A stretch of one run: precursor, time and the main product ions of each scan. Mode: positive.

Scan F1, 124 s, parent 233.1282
233.1287  100
187.1233  11
215.1181  3
189.1383  3
215.0462  2
205.1337  2
216.1401  1

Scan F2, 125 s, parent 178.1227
178.1225  100
119.0492  41
91.0543  11
160.0390  1

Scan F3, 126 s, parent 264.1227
264.1229  100
246.1120  15
218.1173  6
160.1122  3
150.1280  2
246.1481  2
228.1024  2
203.0938  1
222.1128  1
85.0284  1
190.0865  1
220.1330  1
120.0807  1
204.1022  1
200.1072  1
196.0969  1

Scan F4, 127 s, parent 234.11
234.1129  100
188.1069  20
216.1027  7
206.1177  3
190.1229  3
216.1396  3
210.9518  2
88.0217  2
217.1084  1
176.1077  1
190.0860  1
160.0760  1
175.0861  1
111.0447  1
173.0831  1
84.0449  1
188.1427  1

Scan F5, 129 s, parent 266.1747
266.1747  100
248.0914  22
248.1283  5
204.1023  4
188.0702  4
248.1643  4
230.0813  4
220.0963  3
202.0863  2
174.0909  2
138.1280  1
220.1329  1
248.0537  1
176.0707  1
222.1130  1
230.1176  1
176.1071  1
198.1132  1
249.1228  1
160.0754  1
180.1386  1
162.0907  1
238.1085  1
220.1692  1
204.1398  1
85.0286  1
206.1547  1

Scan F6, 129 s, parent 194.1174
194.1176  100
135.0441  38
176.1070  12
148.1119  4
107.0491  3
176.0708  2
170.9730  2

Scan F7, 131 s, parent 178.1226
178.1226  100
119.0492  38
91.0543  11
160.1122  1
160.0394  1
88.0218  1

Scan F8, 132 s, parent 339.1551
339.1556  100
321.1440  33
303.1330  10
321.1072  6
322.1270  5
295.2004  4
303.0945  4
275.1372  4
293.1103  3
111.0441  3
293.1473  2
257.1280  2
275.1005  2
201.0902  1
213.0902  1
229.0847  1
185.0957  1
322.0944  1
145.0646  1
276.1229  1
276.0873  1
159.0798  1
204.1023  1
173.0961  1
279.0968  1
279.1298  1
98.0600  1
275.0562  1

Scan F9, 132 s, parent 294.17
294.1696  100
276.1233  3
276.1635  2
276.0873  2
208.0607  2
208.1332  1
277.1192  1
232.0963  1
234.1490  1
230.0817  1
206.1175  1
258.1117  1
258.0765  1
220.1323  1
234.1110  1

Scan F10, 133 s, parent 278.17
260.0916  100
232.0969  34
260.1271  20
217.0738  12
213.9225  10
164.1435  9
232.1332  8
260.1653  6
214.0868  4
216.1389  4
234.1110  4
234.1488  3
204.1020  3
186.0914  3
110.0600  3
187.0994  3
243.0855  3
136.1119  3
206.1172  3
242.1178  3
218.1179  2
178.0852  2
175.0866  2
97.0648  2
95.0491  2
84.0807  2
232.0606  2

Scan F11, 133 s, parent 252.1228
234.1126  100
252.1227  25
104.1070  6
206.0822  5
206.1178  4
188.1063  3
234.0751  3
162.0913  3
234.1506  3
216.1019  2

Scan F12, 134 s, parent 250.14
250.1437  100
232.0967  12
232.1333  6
206.1171  2
204.1026  2
176.1070  2
190.1225  2
205.0972  2
226.9539  2
232.1524  2
204.1383  1
190.0861  1
186.0911  1
135.0915  1
222.1134  1
192.1019  1
232.1716  1
169.1225  1
214.0876  1
150.0914  1
160.1128  1

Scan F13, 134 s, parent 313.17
254.1624  100
295.1278  20
156.1021  19
239.1404  18
225.1362  13
267.0959  10
295.0848  10
124.0754  9
295.1681  9
278.1014  9
175.0751  9
161.0966  5
223.1434  5
189.0912  5
277.1162  5
203.0696  4
159.0802  4
163.0756  4
185.0951  4
93.0701  4
298.1524  4
105.0697  4
153.0656  4
139.0986  4
251.1402  4
193.0856  3
138.0912  3
242.1390  3

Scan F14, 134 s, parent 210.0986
210.0980  100
195.0750  16
192.1014  5
194.0669  3
193.0723  2
186.9650  2
192.0653  2
151.0393  2
164.0703  1
192.1382  1
166.0859  1
138.0909  1

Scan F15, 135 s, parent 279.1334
279.1346  100
261.1232  16
136.0759  7
149.0234  6
116.0707  6
261.0925  5
233.1291  3
262.1067  3
261.1600  3
235.1453  2
216.1016  1
234.1124  1
204.0445  1
217.1338  1
215.1195  1
233.0969  1
192.0651  1
235.1080  1
87.0441  1
238.1054  1
243.1125  1
159.0807  1
99.0438  1
145.1015  1
124.0759  1
121.0651  1
219.1135  1
135.0803  1

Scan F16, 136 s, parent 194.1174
194.1176  100
135.0441  39
176.1072  17
148.1120  3
107.0493  3
170.9732  1

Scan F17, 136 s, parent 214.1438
214.1436  100
136.1121  26
196.1330  24
119.0855  19
154.1229  15
133.1014  8
142.0862  7
178.1230  5
93.0699  4
88.0392  3
161.0959  3
105.0698  3
91.0541  3
95.0854  2
124.0757  2
179.1071  2
154.0862  2
82.0650  2
196.0607  1
111.1040  1
137.0959  1
196.0967  1
81.0699  1
94.0651  1
107.0853  1
110.0593  1
196.0242  1
196.1701  1

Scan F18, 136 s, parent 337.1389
337.1393  100
319.1281  30
301.1173  9
320.1140  5
275.1405  5
291.1332  4
273.1217  3
319.0897  3
319.1644  2
302.0992  1
293.1484  1
166.0490  1
274.1060  1
277.1172  1
247.1437  1
320.1506  1
227.1054  1
192.0652  1
83.0492  1
87.0442  1
99.0443  1
247.1072  1
189.0911  1
217.0850  1
291.0925  1
159.0800  1
111.0439  1
201.0898  1

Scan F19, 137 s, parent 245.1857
245.1860  100
114.0914  90
228.1595  89
132.1019  26
227.1755  15
96.0807  8
115.0754  4
79.0544  3
209.1657  2
97.0650  2

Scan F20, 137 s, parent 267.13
267.1336  100
249.1235  50
189.1028  8
231.1131  8
203.1196  5
221.1296  5
199.1162  2
249.1618  2
250.1076  1
175.1231  1
95.0490  1
179.0816  1
249.1957  1
203.0683  1

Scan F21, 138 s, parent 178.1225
178.1227  100
119.0492  38
91.0543  12
160.1124  2
160.0394  1
150.0914  1

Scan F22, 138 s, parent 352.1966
174.1125  100
85.0286  34
143.0704  32
97.0648  26
334.1871  16
160.0968  13
83.0491  11
112.0757  10
125.0595  10
88.0756  10
192.1234  9
111.0441  8
334.1286  7
113.0598  6
173.0812  6
130.0864  5
98.0603  5
87.0442  4
334.0919  4
306.0981  4
127.0757  4

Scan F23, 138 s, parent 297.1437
297.1433  100
279.1333  45
261.1241  15
235.1445  11
251.1392  9
279.0958  8
179.1180  6
151.0868  6
233.1275  6
124.0757  6
223.1078  5
251.1037  5
280.1192  5
262.1069  4
280.0824  4
152.0702  4
188.1073  4
161.0960  2
141.1024  2
279.1680  2
107.0857  2
163.0750  2
83.0492  2
191.0698  2
109.0648  2
97.0643  2
81.0701  2
216.1023  2

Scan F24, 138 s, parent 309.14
309.1443  100
291.1334  35
291.0977  18
263.1386  5
274.0712  5
292.0811  5
273.1220  5
245.1276  4
249.1227  4
184.0968  4
263.1020  4
228.0658  3
292.1188  3
291.1686  3
246.0755  3
247.1440  3
274.1068  3
124.0759  3
273.0864  3
246.1127  2
126.0220  2
247.1079  2
175.0751  2
173.0959  1
218.0813  1
210.0796  1
174.0910  1
131.0854  1

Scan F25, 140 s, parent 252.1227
234.1126  100
252.1230  27
216.1020  4
104.1070  4
206.1176  3
188.1061  3
234.1505  2

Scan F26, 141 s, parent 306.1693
306.1696  100
96.0808  7
274.1432  5
288.1599  3
288.1251  2
256.1329  1
228.1391  1
191.0704  1
271.0818  1
289.1545  1
289.1202  1
119.0855  1
253.0703  1

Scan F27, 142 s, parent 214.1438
214.1436  100
196.1328  26
136.1122  23
119.0856  14
154.1228  13
178.1227  8
133.1012  7
142.0864  5
196.0610  3
91.0543  3
88.0394  3
93.0698  3
105.0697  2
124.0757  2
95.0853  2
196.0969  2
137.0962  2
94.0650  2
82.0652  1
196.0782  1
81.0700  1
161.0962  1
168.1016  1
109.1013  1
95.0493  1
143.0701  1
114.0547  1
128.0702  1

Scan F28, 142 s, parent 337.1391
337.1392  100
319.1288  27
301.1176  11
246.0992  4
247.1086  2
283.1067  2
273.1235  2
291.1330  2
275.1394  2
319.1656  2
255.1146  2
277.1177  1
259.1075  1
319.0899  1
192.0653  1
320.1151  1
228.0890  1
242.1038  1
241.0974  1
293.1495  1
182.0819  1
229.0995  1

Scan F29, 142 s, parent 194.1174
194.1179  100
135.0441  31
176.1072  16
176.1432  4
148.1120  4
136.0760  3
107.0493  2
137.0837  1
124.0504  1
166.0865  1
176.0712  1
170.9734  1
80.0497  1
141.9705  1

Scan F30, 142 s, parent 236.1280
236.1282  100
218.1177  54
200.1070  40
172.1120  16
177.0546  9
218.1539  5
174.1276  5
190.1225  5
218.0822  5
212.9641  2
159.1056  2
164.1070  1
192.1015  1
149.0597  1
208.0969  1

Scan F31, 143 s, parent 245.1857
245.1859  100
228.1595  83
114.0914  79
132.1019  24
227.1756  15
96.0808  7
115.0753  4
79.0544  3
209.1649  2
97.0647  2

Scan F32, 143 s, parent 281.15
281.1497  100
173.1285  48
129.1022  43
263.1383  25
186.1237  25
86.0966  24
245.1289  12
84.0809  12
87.0554  9
193.1338  6
174.1320  6
128.1069  6
267.1815  5
263.1034  4
237.1238  4
130.1060  3
169.0973  3
141.1022  3
187.1273  3
217.1348  3
201.1236  3
175.1080  2
235.1442  2
219.1494  2
207.1132  2
179.1180  2
227.1174  2
168.1130  2

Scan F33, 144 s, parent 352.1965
174.1125  100
85.0285  37
143.0703  30
97.0649  21
334.1852  16
334.1338  12
125.0597  11
83.0492  11
112.0758  9
192.1234  9
155.0817  8
125.0709  7
88.0758  7
113.0710  6
113.0597  6
111.0439  6
197.0916  6
96.0442  5
138.0549  4
98.0600  4
334.0926  4
130.0862  4
160.0966  4
167.0819  4
335.1222  4
101.0597  4
196.1087  3
84.0446  3

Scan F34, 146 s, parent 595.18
595.1842  100
299.1096  19
461.1632  19
201.0729  12
389.1446  7
479.1735  5
347.1306  4
577.1727  2
315.1047  1
431.1519  1
359.1321  1
329.1203  1
301.0880  1
579.8749  1
257.0984  1
97.0281  1
458.5542  1
212.8105  1
379.6723  1
119.0329  1

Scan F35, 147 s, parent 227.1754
227.1754  100
209.1648  24
96.0807  21
114.0913  14
113.1073  4
79.0544  2
115.0753  1
97.0647  1

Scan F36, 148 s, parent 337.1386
337.1388  100
319.1283  36
301.1177  14
291.1327  4
246.1000  4
273.1205  4
319.0918  3
247.1092  2
293.1485  2
319.1646  2
302.1012  2
274.1075  2
259.1071  2
241.0961  2
275.1385  2
228.0898  2
320.1148  2
283.1069  2
255.1125  2
185.0960  1
257.1278  1
111.0438  1
227.1068  1
189.0901  1
246.0759  1
301.1502  1
260.1144  1
309.1439  1

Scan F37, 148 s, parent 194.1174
194.1176  100
135.0440  36
176.1071  20
148.1118  4
176.1429  3
107.0493  3
176.0710  2
151.0757  1
149.0598  1
170.9733  1
166.0861  1
176.0339  1
106.0650  1

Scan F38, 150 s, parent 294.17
294.1696  100
144.0657  12
126.0549  5
276.1593  4
276.1256  3
276.0869  2
277.1178  2
234.1481  2
120.0808  1
258.1121  1
276.1965  1
98.0600  1
230.1540  1
248.1655  1
230.1181  1
248.1277  1
231.1140  1
96.0808  1
248.0937  1
166.0864  1
234.1129  1
216.1388  1
250.1818  1
232.0981  1
220.1324  1
249.1225  1
258.0751  1

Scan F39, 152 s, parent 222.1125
222.1127  100
204.1020  70
176.1071  47
147.0678  9
161.0836  6
178.1226  5
119.0491  3
163.0391  3
148.0754  2
204.1393  2
189.0787  2
91.0543  2
163.0754  2

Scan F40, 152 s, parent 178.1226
178.1226  100
119.0492  36
91.0542  11
160.1120  3
150.0915  2
88.0217  1
160.0755  1

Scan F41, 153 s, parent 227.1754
227.1755  100
209.1649  23
96.0808  18
114.0913  13
113.1073  3
79.0544  2
115.0753  1
97.0648  1

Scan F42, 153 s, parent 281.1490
281.1495  100
263.1387  28
245.1286  21
263.1044  4
195.1130  3
217.1352  3
227.1189  3
111.0441  3
173.1286  3
220.1328  3
124.0755  2
86.0965  2
208.1330  2
196.1205  2
219.1494  2
119.0856  2
201.1380  2
147.0800  2
177.1023  2
193.0978  2
235.1104  2
235.1443  1
110.0600  1
143.0854  1
165.1275  1
264.0865  1
192.1028  1
230.1038  1

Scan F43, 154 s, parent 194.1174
194.1176  100
135.0440  37
176.1070  13
107.0491  3
176.0706  3
148.1122  2
176.1414  2
148.0757  2
170.9730  1
166.0864  1

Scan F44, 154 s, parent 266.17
248.1280  100
248.0916  89
202.0860  22
198.1123  22
220.0948  21
230.0809  20
204.1022  17
174.0909  14
249.0867  14
220.1317  13
248.1661  13
176.1062  12
202.1225  10
160.0756  9
180.1384  9
230.1182  8
222.1113  6
221.1291  6
188.1079  6
249.1239  4
192.1017  4
238.1066  3
222.1312  3
194.1171  3
220.1697  3
95.0489  3

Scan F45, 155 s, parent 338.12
338.1236  100
302.1017  71
320.1119  58
274.1066  26
260.0913  18
320.1892  10
256.0973  8
320.1519  8
156.1017  8
126.0913  7
258.1115  6
150.0550  6
140.1069  6
292.1195  5
135.0803  5
242.0801  5
228.1025  5
199.0963  4
232.0975  4
321.1458  4
321.1061  4
181.0859  4
276.1228  3
284.0903  3
98.0601  3
320.0763  3
302.1339  2
163.0751  2

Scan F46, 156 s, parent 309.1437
309.1441  100
291.1333  32
291.0963  9
273.1224  8
223.1081  5
247.1437  5
292.1176  4
263.1383  3
124.0757  3
246.1128  3
263.0999  3
274.1069  3
224.1159  2
229.1336  2
173.0962  2
245.1279  2
157.1016  2
152.0707  2
228.1018  2
265.1550  2
105.0702  2
203.0704  2
220.0966  2
291.1687  2
161.0958  2
135.0807  2
131.0858  2
273.0882  1

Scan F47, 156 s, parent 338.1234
338.1235  100
302.1018  71
320.1120  55
274.1067  25
260.0920  17
242.0815  8
258.1122  6
320.1503  5
284.0908  5
320.1850  5
126.0914  4
150.0550  4
256.0973  4
156.1020  4
135.0807  4
181.0858  3
163.0755  3
199.0963  3
140.1070  3
302.1378  3
218.0818  3
214.0870  3
122.0601  3
246.1124  3
292.1185  3
228.1024  3
320.0775  3
168.0652  2

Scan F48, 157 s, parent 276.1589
276.1593  100
258.1485  4
258.1142  2
176.1070  2
232.1337  1
181.0868  1
177.0909  1

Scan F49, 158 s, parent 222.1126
222.1129  100
204.1020  30
176.1070  23
163.0394  7
178.1227  7
119.0492  7
204.1385  5
163.0758  4
178.0866  3
204.0659  3
147.0681  2
91.0543  2
135.0442  2
148.1120  2
161.0835  2
162.0908  1
132.0810  1
150.0912  1
147.1046  1
152.0710  1
148.0757  1
145.0645  1
160.0755  1
194.0809  1

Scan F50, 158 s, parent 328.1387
310.1278  100
292.1174  56
264.1228  48
236.1282  40
166.0865  19
220.1337  15
152.0709  14
218.1177  13
328.1407  12
310.0927  8
203.1070  8
125.0599  7
266.1387  7
190.1228  6
113.0597  5
248.1279  5
292.0838  5
124.0759  5
274.1060  5
310.2019  4
230.1174  4
268.1545  4
192.1383  4
162.0910  4
264.0885  4
246.1133  4
310.1608  4
97.0648  4

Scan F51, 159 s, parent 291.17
273.1595  100
255.1492  86
291.1721  55
240.1259  38
226.1104  36
273.1248  7
227.1203  6
259.1155  5
247.0900  5
245.1310  3
225.1030  3
228.1023  3
246.1120  3
274.1083  2
166.1229  2
239.1170  2
274.1452  2

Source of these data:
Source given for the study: environmental samples
Mass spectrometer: Q Exactive
Sample: setting: coral reef; material: coral reef seawater dissolved organic matter; extract: PPL solid phase extraction
Title: Coral Reef DOM - HRAMP
